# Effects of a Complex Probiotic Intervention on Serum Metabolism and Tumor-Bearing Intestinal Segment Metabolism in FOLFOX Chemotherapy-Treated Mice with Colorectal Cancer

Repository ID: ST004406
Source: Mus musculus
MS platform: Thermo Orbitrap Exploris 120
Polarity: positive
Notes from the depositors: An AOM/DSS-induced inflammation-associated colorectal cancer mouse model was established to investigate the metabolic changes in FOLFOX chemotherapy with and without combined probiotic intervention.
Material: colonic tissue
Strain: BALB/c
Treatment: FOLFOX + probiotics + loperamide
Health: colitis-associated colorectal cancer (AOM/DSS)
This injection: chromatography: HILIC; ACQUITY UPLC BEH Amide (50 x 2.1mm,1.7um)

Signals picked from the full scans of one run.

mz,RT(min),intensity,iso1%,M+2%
140.002,2.75,6.3e6,4,-
99.092,2.75,3.5e6,5,-
127.098,2.75,3.3e6,6,-
202.119,2.77,4.5e6,9,-
139.050,2.78,3.2e6,-,-
350.218,2.79,4.2e6,22,-
126.022,2.80,2.4e8,0,5
251.036,2.80,4.5e7,4,9
501.065,2.80,4.1e7,12,17
626.080,2.80,2.8e7,16,23
376.051,2.80,1.3e7,9,13
751.095,2.80,9.9e6,21,30
876.110,2.80,5.7e6,31,39
127.025,2.80,5.1e6,-,-
518.092,2.80,4.5e6,11,17
143.048,2.80,4.2e6,-,-
1018.151,2.80,3.2e6,52,46
138.055,2.83,6.0e6,7,-
130.097,2.84,4.3e7,5,-
70.065,2.84,7.0e6,-,-
112.087,2.84,6.1e6,5,-
158.165,2.84,3.6e6,-,-
398.203,2.84,3.6e6,20,-
387.036,2.84,3.2e6,34,-
72.081,2.85,3.9e7,6,-
118.086,2.86,2.1e8,0,-
72.081,2.86,5.2e7,5,-
119.090,2.86,1.1e7,8,-
104.071,2.86,5.8e6,4,-
493.130,2.86,4.7e6,16,12
243.101,2.86,4.2e6,8,5
140.002,2.86,4.1e6,5,-
137.071,2.88,1.2e7,12,-
120.104,2.88,3.7e6,-,-
120.102,2.91,2.4e8,5,-
182.081,2.91,4.5e7,10,-
102.091,2.91,3.4e7,5,-
229.154,2.91,2.4e7,12,-
165.054,2.91,4.9e6,-,-
274.187,2.91,4.0e6,11,-
119.118,2.91,3.6e6,5,-
181.028,2.92,4.0e6,-,-
241.155,2.93,2.8e7,13,-
276.180,2.93,4.0e6,-,-
70.065,2.94,1.2e7,8,-
204.122,2.95,2.9e9,10,1
116.070,2.95,2.7e8,0,-
407.239,2.95,1.6e8,19,-
117.074,2.95,1.4e7,7,-
205.121,2.95,1.2e7,-,-
226.105,2.95,5.6e6,-,-
130.086,2.95,4.5e6,-,-
85.030,2.95,3.4e6,-,-
145.049,2.95,3.3e6,-,-
262.165,2.97,9.7e6,14,-
323.218,2.97,7.0e6,-,-
305.207,2.97,6.4e6,-,-
323.039,2.98,5.8e6,-,-
242.079,3.00,2.4e7,10,7
191.982,3.00,1.4e7,5,14
203.175,3.00,6.4e6,-,-
140.047,3.00,3.6e6,5,6
136.940,3.01,1.9e8,2,16
340.056,3.01,7.1e6,12,13
316.920,3.01,3.4e6,6,20
332.894,3.03,2.1e8,7,28
234.917,3.03,1.8e8,4,22
430.871,3.03,6.1e7,10,37
528.848,3.03,5.5e7,12,41
626.825,3.03,3.3e7,14,40
372.829,3.03,1.8e7,6,40
290.883,3.03,1.8e7,4,28
470.806,3.03,1.5e7,8,43
724.802,3.03,1.2e7,16,54
666.760,3.03,1.1e7,19,52
764.737,3.03,9.3e6,24,-
336.890,3.03,6.6e6,7,4
568.783,3.03,6.6e6,11,43
822.779,3.03,5.6e6,19,65
486.837,3.03,5.4e6,11,44
628.801,3.03,5.2e6,17,-
862.714,3.03,5.2e6,33,95
530.826,3.03,4.0e6,16,42
532.846,3.03,3.6e6,18,-
434.867,3.03,3.2e6,-,-
176.875,3.05,1.5e8,1,22
84.911,3.05,6.5e6,-,-
330.819,3.05,5.5e6,-,-
94.929,3.06,4.2e7,-,-
96.928,3.06,6.3e6,-,-
314.787,3.09,8.3e6,3,38
248.149,3.11,1.7e8,12,1
204.123,3.11,1.2e7,9,1
130.097,3.11,6.8e6,6,-
85.132,3.11,4.4e6,-,-
218.139,3.13,7.7e6,10,-
76.076,3.13,7.1e6,3,-
168.251,3.14,2.3e7,-,-
160.200,3.14,7.7e6,6,-
123.088,3.14,7.3e6,3,7
85.132,3.15,1.8e8,3,-
169.257,3.15,9.2e7,6,-
84.126,3.15,2.2e7,6,26
205.100,3.15,1.9e7,9,5
190.107,3.15,6.1e6,9,-
166.086,3.18,6.5e6,9,-
148.043,3.19,1.1e7,5,4
160.097,3.19,8.9e6,7,-
245.106,3.20,4.9e6,8,4
120.102,3.21,6.4e7,5,-
176.128,3.22,8.5e7,9,1
126.102,3.22,2.8e7,6,-
187.107,3.23,3.2e7,9,-
158.165,3.26,7.7e6,8,-
146.165,3.26,3.4e6,8,-
110.027,3.27,1.3e7,-,-
174.087,3.27,1.2e7,7,1
103.050,3.27,5.4e6,-,-
116.070,3.27,4.6e6,6,-
417.245,3.28,4.4e7,19,-
175.119,3.28,8.8e6,-,-
132.066,3.28,5.2e6,-,-
90.055,3.29,4.0e7,6,-
128.953,3.29,2.2e7,-,-
265.112,3.29,2.1e7,12,4
134.019,3.30,1.1e7,4,-
321.986,3.30,4.7e6,-,-
216.022,3.30,3.8e6,-,-
250.949,3.32,1.2e7,4,-
332.952,3.32,1.1e7,6,-
398.924,3.32,1.0e7,7,-
316.921,3.32,1.0e7,4,-
298.025,3.32,8.7e6,-,-
480.927,3.32,6.3e6,-,-
268.998,3.33,1.9e8,7,1
104.992,3.33,1.6e8,2,-
176.040,3.33,1.5e8,4,-
186.995,3.33,1.2e8,4,1
351.001,3.33,5.0e7,8,2
292.959,3.33,3.7e7,6,2
433.004,3.33,3.7e7,10,2
307.110,3.33,3.1e7,-,-
226.988,3.33,2.8e7,4,1
258.043,3.33,2.6e7,7,-
374.963,3.33,2.4e7,8,2
340.047,3.33,1.9e7,9,-
456.966,3.33,1.6e7,9,-
329.092,3.33,1.5e7,-,-
515.007,3.33,1.5e7,13,-
538.969,3.33,1.1e7,11,-
422.050,3.33,7.5e6,-,-
620.972,3.33,6.0e6,13,-
170.032,3.33,5.8e6,-,-
597.011,3.33,5.8e6,16,-
460.161,3.33,5.8e6,-,-
414.955,3.33,4.9e6,9,-
446.011,3.33,4.6e6,-,-
496.958,3.33,4.6e6,15,-
562.930,3.33,4.4e6,11,-
504.053,3.33,3.8e6,-,-
158.030,3.33,3.6e6,-,-
702.975,3.33,3.3e6,-,-
154.058,3.34,2.1e8,4,-
136.048,3.34,4.8e7,4,-
285.128,3.34,3.1e7,8,-
416.197,3.34,2.4e7,14,-
438.179,3.34,1.8e7,-,-
364.008,3.34,8.2e6,6,-
216.033,3.34,7.6e6,6,-
282.005,3.34,5.5e6,-,-
298.036,3.34,5.5e6,-,-
321.997,3.34,5.0e6,5,-
132.076,3.35,3.3e8,4,-
263.146,3.35,8.5e7,8,-
547.267,3.35,1.1e7,-,-
164.029,3.35,7.1e6,5,-
133.074,3.35,3.5e6,-,-
168.946,3.36,6.6e6,-,-
274.910,3.37,1.5e7,3,-
234.918,3.37,1.4e7,2,-
340.882,3.37,6.4e6,5,-
356.913,3.37,3.7e6,-,-
184.094,3.38,2.8e7,7,-
176.128,3.38,6.0e6,-,-
323.218,3.38,4.3e6,-,-
353.228,3.38,3.3e6,-,-
162.112,3.39,1.6e9,8,1
103.039,3.39,3.9e6,-,-
163.110,3.40,4.8e6,-,-
163.110,3.40,4.6e6,-,-
192.123,3.44,1.0e8,8,1
132.077,3.44,7.8e7,-,-
146.092,3.45,8.2e6,7,6
128.953,3.46,1.0e7,-,-
132.077,3.47,9.9e7,4,-
117.066,3.48,3.6e7,4,-
120.102,3.48,3.3e7,5,-
122.076,3.48,6.5e6,-,-
121.079,3.48,3.7e6,-,-
146.165,3.48,3.5e6,7,-
90.055,3.49,1.1e7,4,-
158.165,3.49,7.9e6,9,-
244.129,3.49,4.0e6,11,-
120.065,3.52,3.3e6,4,-
230.113,3.52,3.2e6,10,-
406.132,3.53,5.9e6,16,3
147.076,3.54,2.9e8,6,-
130.050,3.54,7.4e7,6,1
148.042,3.54,3.8e7,6,4
191.040,3.54,2.0e7,6,-
229.155,3.54,1.6e7,12,-
87.044,3.54,1.4e7,9,-
86.060,3.54,1.1e7,8,-
84.044,3.54,1.0e7,5,-
359.091,3.54,7.3e6,12,-
217.129,3.54,5.8e6,8,-
527.142,3.54,4.9e6,-,-
169.058,3.55,1.0e7,5,-
104.070,3.56,1.2e8,5,-
87.044,3.56,2.8e7,4,-
106.050,3.56,6.9e6,3,-
93.082,3.56,4.2e6,-,-
110.108,3.57,2.7e7,4,-
133.061,3.57,1.1e7,5,-
177.025,3.57,6.3e6,4,-
92.098,3.57,3.3e6,-,-
241.155,3.58,2.0e7,12,1
175.119,3.58,1.0e7,6,-
255.097,3.58,3.8e6,10,-
112.087,3.59,1.6e7,6,-
288.228,3.59,9.2e6,15,-
170.092,3.59,3.4e6,8,-
146.117,3.62,2.0e8,7,-
277.151,3.62,4.3e6,11,-
171.088,3.63,4.8e6,6,8
176.128,3.64,6.3e6,8,-
101.060,3.66,5.0e6,-,-
132.102,3.66,4.5e6,6,-
118.086,3.67,2.2e7,5,-
161.130,3.67,3.3e6,-,-
160.133,3.68,1.0e9,9,-
280.092,3.68,2.9e8,8,1
296.066,3.68,6.1e7,9,6
221.018,3.68,7.0e6,-,-
258.109,3.69,1.4e9,9,1
537.194,3.69,1.4e8,18,4
515.213,3.69,2.2e7,18,-
104.107,3.69,1.8e7,4,-
553.169,3.69,1.4e7,16,-
362.083,3.69,1.3e7,12,-
794.297,3.69,7.0e6,-,-
284.106,3.69,5.7e6,-,-
184.073,3.69,5.1e6,-,-
336.088,3.69,3.9e6,15,-
248.066,3.70,5.3e6,8,-
361.088,3.70,3.5e6,-,-
248.113,3.72,1.0e7,-,-
286.151,3.72,5.1e6,11,-
198.085,3.72,4.5e6,-,-
226.084,3.73,5.3e7,7,1
120.102,3.73,9.0e6,-,-
148.060,3.74,4.0e8,5,1
154.074,3.74,1.1e8,-,-
130.050,3.74,4.6e7,5,-
147.076,3.74,2.5e7,-,-
84.044,3.74,2.1e7,5,-
304.161,3.74,1.9e7,11,-
238.045,3.74,1.3e7,5,-
216.063,3.74,1.3e7,6,-
102.055,3.74,1.1e7,5,-
176.103,3.74,8.0e6,6,-
260.027,3.74,6.5e6,6,-
159.076,3.74,3.3e6,-,-
136.064,3.75,9.6e6,-,-
290.182,3.75,9.6e6,10,-
192.024,3.75,7.1e6,-,-
89.055,3.75,4.8e6,-,-
153.071,3.75,4.5e6,-,-
120.102,3.77,8.9e6,-,-
175.119,3.78,1.1e7,6,-
132.077,3.78,8.6e6,-,-
150.112,3.78,6.1e6,8,-
175.071,3.78,3.3e6,-,-
317.193,3.79,4.1e7,12,1
276.192,3.79,1.3e7,12,-
262.128,3.79,8.0e6,11,-
178.009,3.79,5.2e6,4,-
134.045,3.81,1.1e7,4,-
405.209,3.82,2.1e7,16,3
384.115,3.82,1.2e7,14,-
355.011,3.82,1.0e7,11,51
359.007,3.82,3.6e6,-,-
174.087,3.82,3.6e6,-,-
361.183,3.86,1.3e7,15,2
242.079,3.86,9.9e6,8,-
276.155,3.87,4.1e6,12,-
245.113,3.91,1.6e7,11,-
260.171,3.92,1.1e8,10,-
261.144,3.92,3.4e7,12,-
213.123,3.93,2.2e7,11,1
290.207,3.93,3.4e6,13,-
285.119,3.94,3.7e6,11,-
156.077,3.95,2.1e7,-,-
246.156,3.95,1.1e7,-,-
231.098,3.97,6.2e6,9,-
132.077,4.05,4.3e6,4,-
310.176,4.06,2.1e7,17,2
147.076,4.06,9.3e6,6,-
258.110,4.06,7.5e6,8,1
148.060,4.06,4.2e6,5,-
260.172,4.09,4.7e6,10,2
317.193,4.12,4.5e6,13,3
218.150,4.13,3.4e6,9,-
568.185,4.14,6.5e6,23,5
156.077,4.15,2.3e7,-,-
158.165,4.15,4.3e6,8,-
315.080,4.15,4.1e6,10,-
313.064,4.15,3.3e6,-,-
304.162,4.24,6.9e6,11,-
175.119,4.26,9.9e6,7,-
277.103,4.27,3.1e7,11,2
428.037,4.28,3.4e6,13,-
431.236,4.33,8.1e6,17,3
291.130,4.36,6.7e6,10,-
329.193,4.36,3.8e6,13,-
247.094,4.39,9.8e6,10,-
427.095,4.39,9.4e6,16,8
142.026,4.50,2.2e7,2,1
283.045,4.50,5.0e6,4,-
272.089,4.53,8.7e7,9,2
290.100,4.53,6.3e6,8,-
613.159,4.56,3.9e7,26,11
184.073,4.62,8.2e8,5,1
262.051,4.62,2.5e7,5,3
367.139,4.62,1.0e7,11,2
206.055,4.62,4.7e6,6,-
203.150,4.63,7.2e7,8,-
478.769,4.71,4.7e6,48,-
242.642,4.74,1.3e7,25,-
328.695,4.80,3.2e6,35,-
175.118,4.83,2.3e8,7,-
176.116,4.83,3.5e6,3,-
158.092,4.84,6.1e6,6,-
189.135,4.84,5.4e6,8,4
147.113,4.86,2.2e7,6,-
130.086,4.86,3.5e6,7,-
189.160,4.90,1.2e7,9,-
260.197,4.90,7.4e6,13,-
156.077,4.94,1.2e7,-,-
246.181,5.01,3.7e7,12,1
357.249,5.04,9.2e6,18,2
369.250,5.10,6.3e6,19,2
83.060,5.20,3.7e6,-,-
74.096,5.84,4.8e6,-,-
74.096,5.95,7.3e6,-,-
